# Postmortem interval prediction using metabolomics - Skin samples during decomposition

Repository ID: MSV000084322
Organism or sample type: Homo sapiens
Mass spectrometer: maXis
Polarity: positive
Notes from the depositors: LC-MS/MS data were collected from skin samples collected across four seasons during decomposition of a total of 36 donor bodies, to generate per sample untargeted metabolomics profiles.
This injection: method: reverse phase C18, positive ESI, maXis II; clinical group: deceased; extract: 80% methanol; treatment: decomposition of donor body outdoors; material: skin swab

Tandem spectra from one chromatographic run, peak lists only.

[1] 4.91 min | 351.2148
{"masses": [155.0772,161.1256,176.9817,212.1278,235.1819,243.2089,270.1823,317.0920,349.1933,351.2097], "heights": [14,12,14,10,10,10,10,10,18,100]}

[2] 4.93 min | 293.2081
{"masses": [113.0932,149.0839,151.0796,163.1056,171.1122,179.1462,221.1326,277.1933,277.2201,293.2054], "heights": [23,23,26,36,32,35,37,26,100,91]}

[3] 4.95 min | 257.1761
{"masses": [95.0878,103.0763,141.0895,169.0938,219.9857,223.1800,239.1270,239.1684,241.1809,257.1767], "heights": [54,28,100,24,23,25,25,31,24,32]}

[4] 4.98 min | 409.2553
{"masses": [175.0981,177.0849,183.0818,198.9908,277.2198,283.1344,393.2614,393.3268,407.2161,409.2511], "heights": [7,5,6,6,6,7,6,7,8,100]}

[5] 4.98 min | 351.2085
{"masses": [93.0516,163.0872,199.0691,211.0883,247.0976,291.0769,304.1138,317.2144,323.1811,351.2102], "heights": [18,24,20,18,18,22,22,22,18,100]}

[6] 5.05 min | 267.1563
{"masses": [95.0615,105.0326,207.1060,209.1975,221.1775,247.2263,248.1728,251.1827,264.9980,267.1555], "heights": [18,16,16,19,17,10,12,21,11,100]}

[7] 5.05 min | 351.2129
{"masses": [186.1343,191.0739,213.1759,233.0736,257.1692,315.2210,335.1876,349.1668,349.1980,351.2091], "heights": [11,15,14,17,10,14,16,12,41,100]}

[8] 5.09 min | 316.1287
{"masses": [105.0314,149.0598,150.0648,279.2368,280.2326], "heights": [11,100,10,11,5]}

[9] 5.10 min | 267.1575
{"masses": [109.0594,176.1441,179.1373,182.1008,185.1396,193.0517,195.0661,231.1764,249.1806,267.1546], "heights": [7,9,7,9,7,7,7,8,9,100]}

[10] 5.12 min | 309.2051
{"masses": [105.0702,125.0569,130.0756,181.0850,263.1968,267.1210,291.2029,293.2096,307.1012,307.2030], "heights": [12,13,14,12,18,12,100,19,15,15]}

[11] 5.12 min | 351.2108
{"masses": [99.0421,204.1295,215.0208,241.1914,259.2023,314.2437,333.1156,349.1730,349.2029,349.2287], "heights": [74,59,68,73,61,74,65,90,100,60]}

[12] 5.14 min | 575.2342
{"masses": [189.1059,227.1288,233.0751,261.1016,337.1070,338.1099,365.1295,366.1518,557.3116,573.3531], "heights": [12,33,14,51,95,16,100,17,13,12]}

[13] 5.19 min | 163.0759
{"masses": [105.0336,131.0517,163.0725], "heights": [49,7,100]}

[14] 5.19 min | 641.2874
{"masses": [191.1656,227.1265,267.1491,295.2220,319.1010,327.2565,335.2244,337.0930,457.1649,641.2811], "heights": [26,28,33,44,26,26,69,59,26,100]}

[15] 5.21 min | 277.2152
{"masses": [95.0845,97.1023,108.0895,135.0574,135.1197,159.1193,161.1385,185.1347,259.1529,277.2124], "heights": [20,39,22,31,29,23,28,36,22,100]}

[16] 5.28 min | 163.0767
{"masses": [105.0327,123.0472,132.9593,163.0733], "heights": [18,7,7,100]}

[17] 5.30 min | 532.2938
{"masses": [175.0843,219.1520,233.0756,241.1254,258.1647,306.1606,323.1370,385.2034,386.1719,532.2903], "heights": [21,19,19,41,25,34,20,19,20,100]}

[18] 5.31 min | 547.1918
{"masses": [227.1176,233.0762,335.2166,337.0009,337.1057,338.1051,527.3181,528.3592,545.3246,545.3718], "heights": [5,36,12,7,100,19,5,5,9,7]}

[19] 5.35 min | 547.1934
{"masses": [227.1330,233.0800,337.1060,338.1071,339.1193,545.3323,545.3614], "heights": [5,14,100,21,6,7,10]}

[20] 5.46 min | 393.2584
{"masses": [133.0913,159.1042,177.0735,233.0746,303.2261,353.2007,374.2790,386.2069,391.2197,393.2641], "heights": [5,6,4,5,7,5,5,5,6,100]}

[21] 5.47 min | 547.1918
{"masses": [155.1056,233.0717,311.1516,337.0491,337.1013,338.0547,338.1091,529.3434,545.2847,545.3433], "heights": [5,18,4,11,100,4,28,5,6,8]}

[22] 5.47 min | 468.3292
{"masses": [97.1028,160.9958,235.1168,261.1147,278.2087,282.2018,296.2180,433.2659,451.3155,468.3292], "heights": [24,21,15,21,16,16,17,19,23,100]}

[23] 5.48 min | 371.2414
{"masses": [107.0882,125.0949,127.1128,129.0486,171.1068,189.1120,227.1272,228.1282,369.2304,371.2423], "heights": [8,4,8,3,4,19,6,3,3,100]}

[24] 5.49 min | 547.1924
{"masses": [233.0780,337.0407,337.1047,337.1928,338.1093,511.2975,545.3465], "heights": [9,7,100,5,25,4,6]}

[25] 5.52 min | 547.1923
{"masses": [211.1720,230.0690,233.0732,337.1031,337.2347,338.1087,338.2419,339.2509,353.2714,545.3442], "heights": [5,5,25,100,31,30,8,7,6,18]}

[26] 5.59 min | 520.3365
{"masses": [104.1112,125.0995,184.0700,231.1657,231.1974,261.1169,295.1120,319.1519,337.1066,520.3318], "heights": [81,18,77,25,23,19,21,20,35,100]}

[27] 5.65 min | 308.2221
{"masses": [142.0904,155.1051,164.0980,192.1367,210.1444,221.1254,272.1908,290.2025,305.9880,308.2175], "heights": [17,16,25,45,19,17,15,65,18,100]}

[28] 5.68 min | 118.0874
{"masses": [118.0845,118.1082], "heights": [100,5]}

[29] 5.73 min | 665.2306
{"masses": [227.1317,269.1497,333.2029,337.0999,338.1212,351.1148,365.1178,366.1409,663.3036,663.3607], "heights": [19,19,17,100,27,75,20,18,25,17]}

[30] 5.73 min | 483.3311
{"masses": [172.1326,411.2992,429.2964,447.2954,448.2978,465.2362,465.3183,466.2945,466.3348,481.3062], "heights": [18,18,16,40,16,16,100,17,47,16]}

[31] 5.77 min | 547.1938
{"masses": [186.8527,189.0868,233.0806,261.1026,279.1878,337.1012,338.1036,339.1206,407.2297,545.3380], "heights": [8,7,19,8,9,100,26,9,8,12]}

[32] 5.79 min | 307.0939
{"masses": [95.0517,95.0801,105.0366,149.0667,161.0989,163.0700,164.0800,165.0961,192.1379,291.2011], "heights": [30,29,30,29,28,100,65,28,38,47]}

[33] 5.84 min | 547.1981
{"masses": [101.0982,131.1052,233.0828,337.1038,337.2313,338.1059,339.1222,509.2580,545.2320,545.3272], "heights": [6,5,17,100,7,13,8,7,6,6]}

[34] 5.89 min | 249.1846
{"masses": [80.0600,96.0464,154.0595,175.1027,193.1196,194.1081,194.1278,196.0305,205.2006,215.0328], "heights": [43,41,19,53,100,31,23,15,46,47]}

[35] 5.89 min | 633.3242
{"masses": [154.0860,337.1022,365.1349,366.1300,424.3521,436.3204,437.3467,454.3539,455.3634,472.3658], "heights": [6,13,100,18,9,6,5,40,13,18]}

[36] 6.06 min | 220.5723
{"masses": [105.0332,130.9570,136.1206,163.0342,163.0754,177.1530,193.0374,197.0188,207.1343,215.0203], "heights": [100,17,18,13,63,17,16,28,16,66]}

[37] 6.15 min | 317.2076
{"masses": [105.0336,149.0235,149.0578,150.0591,159.0775,245.2195,263.2338,281.2497,315.2234,317.2067], "heights": [4,2,24,6,1,2,3,2,1,100]}

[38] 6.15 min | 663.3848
{"masses": [89.0620,177.1126,247.2076,365.1367,366.1418,367.1263,367.1447,661.3892,661.8730,663.3820], "heights": [8,8,6,100,40,7,7,14,5,7]}

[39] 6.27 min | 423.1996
{"masses": [180.9959,210.0676,247.0861,323.1654,353.1024,367.1139,407.3354,421.2244,421.2612,421.2958], "heights": [39,16,18,17,19,22,100,16,49,25]}

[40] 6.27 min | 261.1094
{"masses": [156.0997,191.1892,198.9586,207.1689,245.1836,261.1093], "heights": [6,5,2,6,6,100]}

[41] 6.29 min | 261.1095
{"masses": [92.9913,105.0829,113.0614,219.0825,225.0973,227.0937,243.1035,245.1237,245.2277,261.1090], "heights": [5,14,9,6,10,5,7,5,9,100]}

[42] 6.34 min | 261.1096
{"masses": [99.0828,133.0982,163.1416,202.1683,215.0301,243.1902,245.2221,259.1017,261.1087], "heights": [10,10,9,6,8,10,9,9,100]}

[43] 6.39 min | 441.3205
{"masses": [83.0514,85.1007,96.0838,99.1125,109.0973,133.0875,177.1157,247.2014,278.0338,439.3221], "heights": [35,50,37,54,36,100,45,37,35,47]}

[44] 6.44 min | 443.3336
{"masses": [127.1501,133.0888,177.1111,188.0884,227.1350,351.2034,425.3369,427.3557,441.3154,443.3308], "heights": [2,2,4,2,2,3,2,2,18,100]}

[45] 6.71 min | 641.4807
{"masses": [89.0604,133.0889,177.1205,183.1707,183.2150,397.2227,406.2610,459.2777,460.2869,641.4742], "heights": [23,78,29,15,19,12,12,29,19,100]}

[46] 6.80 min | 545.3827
{"masses": [177.1165,227.1257,234.0797,261.1119,337.1069,487.3501,507.3718,509.3865,524.3713,543.3782], "heights": [32,47,35,36,96,33,43,49,40,100]}

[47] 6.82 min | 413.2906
{"masses": [85.0911,177.1104,189.1332,213.1564,327.2516,395.2852,395.3332,396.3028,397.3353,413.2916], "heights": [2,2,2,2,2,2,3,2,3,100]}

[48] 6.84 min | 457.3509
{"masses": [189.1705,207.1744,229.1547,230.1658,233.1524,247.1677,437.3352,438.3560,455.3508,457.3499], "heights": [5,11,6,4,4,7,5,3,42,100]}

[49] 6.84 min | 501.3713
{"masses": [118.0283,203.1071,209.1098,263.0487,309.1645,456.1454,487.2987,499.1890,499.3597,501.3782], "heights": [1,2,2,2,2,2,5,2,6,100]}

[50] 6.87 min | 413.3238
{"masses": [83.0815,132.9622,133.0672,159.0704,161.1313,191.1711,395.3531,397.3588,411.3003,413.3196], "heights": [2,2,2,2,2,2,3,3,3,100]}

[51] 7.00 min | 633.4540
{"masses": [317.1693,317.2648,337.1038,338.1058,339.0869,411.1290,630.2427,631.4077,631.4564,633.4512], "heights": [1,1,5,2,1,2,2,2,2,100]}

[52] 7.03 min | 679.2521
{"masses": [337.1048,338.1149,365.1354,366.1358,367.1352,677.4772], "heights": [49,8,100,18,4,18]}

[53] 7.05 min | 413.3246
{"masses": [109.0819,111.0516,162.0946,170.0750,197.1315,231.1997,255.1952,411.0604,411.3541,413.3195], "heights": [2,3,2,3,2,3,3,3,15,100]}

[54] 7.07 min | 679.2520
{"masses": [337.0586,337.1031,338.1104,365.1342,366.1414,677.4791], "heights": [5,61,8,100,20,60]}

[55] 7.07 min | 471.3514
{"masses": [135.1131,189.1033,203.1409,239.2117,382.2447,383.3242,426.3317,453.3307,454.3325,469.3240], "heights": [25,21,20,24,24,28,22,100,42,66]}

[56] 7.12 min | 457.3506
{"masses": [207.1774,219.1822,305.2439,325.2990,331.2165,395.3566,439.3629,455.2721,455.3427,457.3442], "heights": [3,4,3,7,3,3,9,4,11,100]}

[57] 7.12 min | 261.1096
{"masses": [121.1045,139.0320,149.0594,193.0394,259.2460,261.1058], "heights": [5,9,4,3,12,100]}

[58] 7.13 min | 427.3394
{"masses": [137.1336,173.1250,185.1355,227.1125,227.1842,269.1438,269.1821,362.3352,369.3028,427.3377], "heights": [6,6,5,6,6,8,7,5,6,100]}

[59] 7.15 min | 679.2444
{"masses": [337.1051,338.1077,365.1347,366.1441,677.4237,677.4847], "heights": [48,13,100,23,14,33]}

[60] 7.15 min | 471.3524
{"masses": [113.0234,143.0983,189.1212,371.2061,432.3394,437.3234,438.3094,455.3117,455.3659,469.3298], "heights": [37,44,73,41,44,76,38,40,100,58]}

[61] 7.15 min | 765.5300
{"masses": [269.0558,288.1856,293.1834,437.3190,439.2686,449.3036,450.3029,707.5152,763.4070,763.4588], "heights": [23,23,25,24,24,100,38,26,33,31]}

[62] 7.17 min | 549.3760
{"masses": [233.0843,337.1051,338.1072,339.2835,507.3089,531.3835,546.3969,547.3538,547.4105,549.3782], "heights": [6,27,11,4,4,5,8,8,8,100]}

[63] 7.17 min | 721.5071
{"masses": [89.0616,133.0862,337.0963,338.1016,365.1325,371.1693,405.2749,718.4399,719.3978,719.4928], "heights": [42,100,87,52,99,46,44,44,48,89]}

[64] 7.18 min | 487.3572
{"masses": [89.0606,177.1588,188.1048,193.1940,281.2089,297.2348,299.2228,449.3008,485.2903,485.3456], "heights": [29,29,30,28,28,51,36,100,31,48]}

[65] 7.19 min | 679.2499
{"masses": [337.1031,338.1056,365.1370,366.1387,677.4077,677.4789], "heights": [57,13,100,22,8,43]}

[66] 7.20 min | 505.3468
{"masses": [208.1593,217.0832,244.1352,366.2772,400.3288,502.3147,502.3920,503.3055,503.3604,505.3490], "heights": [3,3,3,3,3,3,3,5,6,100]}

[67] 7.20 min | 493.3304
{"masses": [226.2295,239.1634,271.2310,338.1104,429.3233,450.2987,463.2925,474.2811,476.3526,491.3130], "heights": [39,35,33,36,44,48,63,34,31,100]}

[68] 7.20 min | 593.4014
{"masses": [159.1199,393.3492,394.3426,411.3615,412.3640,590.3367,590.4288,591.3765,591.4335,593.3970], "heights": [15,20,16,77,28,18,83,37,49,100]}

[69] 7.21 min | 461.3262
{"masses": [93.0673,95.0812,157.1050,260.1937,383.2921,427.2912,441.2956,441.3799,445.3671,459.3648], "heights": [67,70,64,62,65,75,100,74,69,82]}

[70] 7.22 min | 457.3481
{"masses": [173.1288,271.1456,272.1568,369.3086,421.3465,437.3390,439.3499,455.2714,455.3460,457.3528], "heights": [6,5,4,4,18,11,16,5,100,42]}

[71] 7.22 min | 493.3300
{"masses": [315.1376,337.1098,347.2378,429.3305,430.3419,439.1941,439.3082,475.3351,491.3336,493.3228], "heights": [10,12,12,18,15,13,10,19,21,100]}

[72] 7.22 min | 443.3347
{"masses": [107.0857,177.1704,343.2677,409.3284,425.3511,427.3004,427.3535,441.3089,441.3438,443.3303], "heights": [5,7,5,7,7,6,14,10,6,100]}

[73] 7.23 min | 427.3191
{"masses": [151.1124,171.1172,185.1210,187.1457,193.1221,201.1302,233.0965,233.2322,409.3407,411.3604], "heights": [44,100,55,44,48,51,48,45,56,90]}

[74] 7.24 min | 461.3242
{"masses": [91.0565,230.1532,399.3354,422.3447,440.3563,441.3616,443.3132,458.3692,459.3493,461.3257], "heights": [4,4,4,6,10,7,7,6,5,100]}

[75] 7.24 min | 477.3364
{"masses": [127.1223,175.1097,229.1785,263.1281,283.1855,431.3350,443.3493,474.3408,475.3027,477.3369], "heights": [12,8,9,10,8,9,12,13,16,100]}

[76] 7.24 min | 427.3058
{"masses": [149.0336,157.1004,159.1079,244.1860,283.2345,285.0698,316.3214,369.2793,425.2274,427.2999], "heights": [7,8,5,6,6,7,6,6,6,100]}

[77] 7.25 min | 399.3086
{"masses": [161.1032,189.1162,226.1715,253.1492,363.3036,379.3294,380.3404,381.3333,397.2887,399.3041], "heights": [7,5,5,6,6,6,8,7,8,100]}

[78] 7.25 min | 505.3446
{"masses": [195.1202,309.1435,337.1160,485.2994,485.3456,502.3158,502.3674,503.3580,503.3962,505.3499], "heights": [4,4,5,4,4,12,26,9,9,100]}

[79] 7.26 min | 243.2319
{"masses": [101.0408,101.0616,121.1044,131.0847,144.1158,145.1266,166.1211,173.1574,226.1821,243.2351], "heights": [8,12,10,10,9,9,10,13,10,100]}

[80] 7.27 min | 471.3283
{"masses": [121.0976,160.1136,271.2587,299.2642,395.1354,411.3224,453.3182,468.4324,469.3316,471.3228], "heights": [12,12,9,15,10,11,10,11,35,100]}

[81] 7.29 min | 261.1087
{"masses": [155.0624], "heights": [100]}

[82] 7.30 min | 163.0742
{"masses": [93.0722,105.0336], "heights": [32,100]}

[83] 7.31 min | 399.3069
{"masses": [199.1369,257.2259,259.2083,321.2172,341.2639,383.3024,397.2685,397.3058,397.3502,399.3086], "heights": [9,10,8,13,8,20,19,32,21,100]}

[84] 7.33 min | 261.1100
{"masses": [171.1491,194.1100,200.0005,245.2310,259.0928,259.1655,259.2651,261.1088], "heights": [9,5,4,2,7,4,10,100]}

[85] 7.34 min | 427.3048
{"masses": [147.0802,171.0439,175.0958,225.1198,239.1994,409.3333,410.3604,425.2802,425.3313,427.3102], "heights": [10,8,15,10,8,8,8,11,13,100]}

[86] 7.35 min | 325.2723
{"masses": [113.0877,125.1254,157.1239,213.0604,263.2866,307.2947,308.2914,323.1852,323.2569,325.2677], "heights": [3,2,4,3,2,3,2,3,3,100]}

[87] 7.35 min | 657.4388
{"masses": [259.1648,267.1250,323.1867,324.1833,415.1757,489.2455,490.2240,545.3106,655.4102,657.4333], "heights": [35,100,73,26,28,47,24,44,30,62]}

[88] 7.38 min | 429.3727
{"masses": [161.1207,175.1133,393.3551,409.3046,411.3521,412.3600,413.3170,413.3472,427.3092,429.3747], "heights": [10,18,8,9,20,9,10,10,19,100]}

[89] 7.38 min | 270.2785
{"masses": [97.0926,191.1831,195.1693,199.1677,215.1134,251.2079,254.1705,268.0870,268.2725,270.2786], "heights": [10,6,7,6,6,6,5,6,7,100]}

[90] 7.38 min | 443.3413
{"masses": [143.0748,233.0821,251.1622,297.2465,340.2718,341.2725,409.3469,425.3318,425.3578,441.3215], "heights": [20,23,29,31,30,21,23,22,21,100]}

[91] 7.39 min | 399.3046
{"masses": [99.0761,107.0818,171.1169,201.1156,203.1617,227.1802,231.0573,379.3029,397.3151,399.3054], "heights": [9,9,11,8,9,11,9,21,24,100]}

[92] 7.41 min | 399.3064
{"masses": [99.0769,123.1292,147.1095,183.1303,379.3265,381.2730,383.3323,397.3217,397.3700,399.3076], "heights": [9,9,9,10,12,10,9,9,9,100]}

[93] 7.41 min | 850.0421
{"masses": [175.1458,234.1428,431.9515,601.3158,675.9755,807.8495,808.0045,808.9868,847.5145,850.0324], "heights": [13,13,18,14,15,22,100,21,14,52]}

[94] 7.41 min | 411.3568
{"masses": [149.1198,159.1150,175.1121,201.1685,257.1832,309.2704,369.2840,393.3223,393.3609,411.3623], "heights": [26,25,28,40,38,27,26,45,54,100]}

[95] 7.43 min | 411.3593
{"masses": [91.0324,95.0826,97.0825,138.1012,197.1405,393.3224,393.3441,394.3526,409.4407,411.3633], "heights": [38,43,34,37,42,82,72,71,34,100]}

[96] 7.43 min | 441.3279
{"masses": [109.1067,113.0983,147.1193,169.0980,189.1661,293.2059,294.2157,423.3153,423.3571,439.3409], "heights": [78,73,66,81,92,96,88,100,85,71]}

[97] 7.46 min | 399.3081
{"masses": [153.1368,187.1182,226.2195,283.2421,297.2086,301.1586,341.2788,379.3221,397.2935,397.3772], "heights": [44,40,39,53,41,54,39,46,100,48]}

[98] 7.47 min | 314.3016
{"masses": [105.0320,123.0971,149.0593,150.0617,179.1806,209.1018,213.1629,289.2323,312.2307,314.3017], "heights": [22,7,100,8,8,7,8,8,7,42]}

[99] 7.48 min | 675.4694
{"masses": [115.0611,186.0698,337.1066,365.1360,366.1324,516.4295,631.4587,673.4407,673.4843,675.4672], "heights": [5,5,39,100,10,6,7,9,14,65]}

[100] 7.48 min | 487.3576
{"masses": [169.1661,191.1510,231.1153,239.1891,245.1292,470.3543,470.3839,485.3307,485.3766,487.3527], "heights": [11,10,10,9,11,13,12,25,9,100]}

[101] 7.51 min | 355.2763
{"masses": [181.1625,227.1987,264.1784,321.2869,331.3082,337.3033,339.2928,349.2559,353.2572,355.2781], "heights": [8,7,7,9,16,12,9,7,8,100]}

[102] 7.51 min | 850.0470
{"masses": [151.1443,246.9140,407.2861,807.8480,807.8856,808.0026,808.9982,847.4198,847.5552,850.0444], "heights": [21,19,20,19,21,100,30,19,31,32]}

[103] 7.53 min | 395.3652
{"masses": [113.0179,117.0313,159.1184,163.0741,337.0967,377.3387,380.3126,393.2638,393.2916,395.3710], "heights": [24,25,29,21,24,47,51,23,29,100]}

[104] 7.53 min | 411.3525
{"masses": [81.0599,130.0471,133.1012,153.1293,159.1151,211.1537,309.2500,391.3743,393.3315,394.3431], "heights": [54,64,58,55,57,57,67,67,100,77]}

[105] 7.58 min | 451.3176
{"masses": [160.0983,283.2491,284.2536,293.2148,407.3382,433.3577,448.3035,449.2363,449.2796,449.3251], "heights": [65,100,66,71,89,58,61,56,59,100]}

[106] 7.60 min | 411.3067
{"masses": [125.1389,154.1273,159.1137,178.1308,211.1592,231.1964,279.2353,393.2916,409.2627,411.3056], "heights": [4,4,5,3,3,4,4,6,4,100]}

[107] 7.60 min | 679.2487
{"masses": [337.1034,338.1078,365.1331,366.1434,367.1439,676.4582], "heights": [54,13,100,20,6,5]}

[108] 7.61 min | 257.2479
{"masses": [87.0325,89.0409,101.0493,103.0725,107.0877,121.1056,125.1351,159.1413,215.0999,215.1841], "heights": [79,73,71,67,100,66,91,63,67,86]}

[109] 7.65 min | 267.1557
{"masses": [95.0804,101.0840,113.0978,127.0994,164.1574,191.1800,247.2357,248.2422,249.2534,265.2425], "heights": [31,25,43,36,24,27,33,32,24,100]}

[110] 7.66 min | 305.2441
{"masses": [107.0741,117.0510,209.1183,265.0252,265.1925,265.2468], "heights": [98,100,56,70,79,68]}

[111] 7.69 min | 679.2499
{"masses": [337.1027,338.1129,339.1157,365.1348,366.1424], "heights": [40,10,4,100,22]}

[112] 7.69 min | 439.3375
{"masses": [139.1110,157.1006,189.1289,257.2037,279.1972,423.3565,437.2780,437.3205,437.3686,439.3403], "heights": [27,19,20,15,26,15,34,100,16,80]}

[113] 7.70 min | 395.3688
{"masses": [93.0637,188.1546,201.1762,207.2127,227.1968,337.1023,375.2914,377.2896,393.2798,393.3626], "heights": [59,62,57,79,78,73,94,80,94,100]}

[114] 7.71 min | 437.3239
{"masses": [109.0936,197.1376,233.2026,240.1980,309.2658,311.2555,324.2867,435.2850,435.3644,437.3194], "heights": [11,9,8,8,11,12,17,10,9,100]}

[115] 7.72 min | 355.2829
{"masses": [113.0751,114.0810,117.0635,125.1245,131.0856,153.1122,248.0867,301.2711,331.3099,355.2788], "heights": [11,9,10,15,9,9,9,12,28,100]}

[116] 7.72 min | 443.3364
{"masses": [107.0876,109.1034,161.0911,399.3659,409.3427,427.3574,428.3635,441.2406,441.3530,443.3362], "heights": [14,12,10,10,19,34,16,10,23,100]}

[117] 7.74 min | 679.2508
{"masses": [337.0997,338.0624,338.1070,365.0536,365.1345,366.1453,503.3193,514.4547,676.4402,677.4681], "heights": [60,6,13,4,100,22,4,5,6,6]}

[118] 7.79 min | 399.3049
{"masses": [109.1055,123.0466,134.1049,328.3148,338.0659,355.3432,365.3448,394.2104,397.3345,399.3045], "heights": [22,12,15,11,13,12,11,13,13,100]}
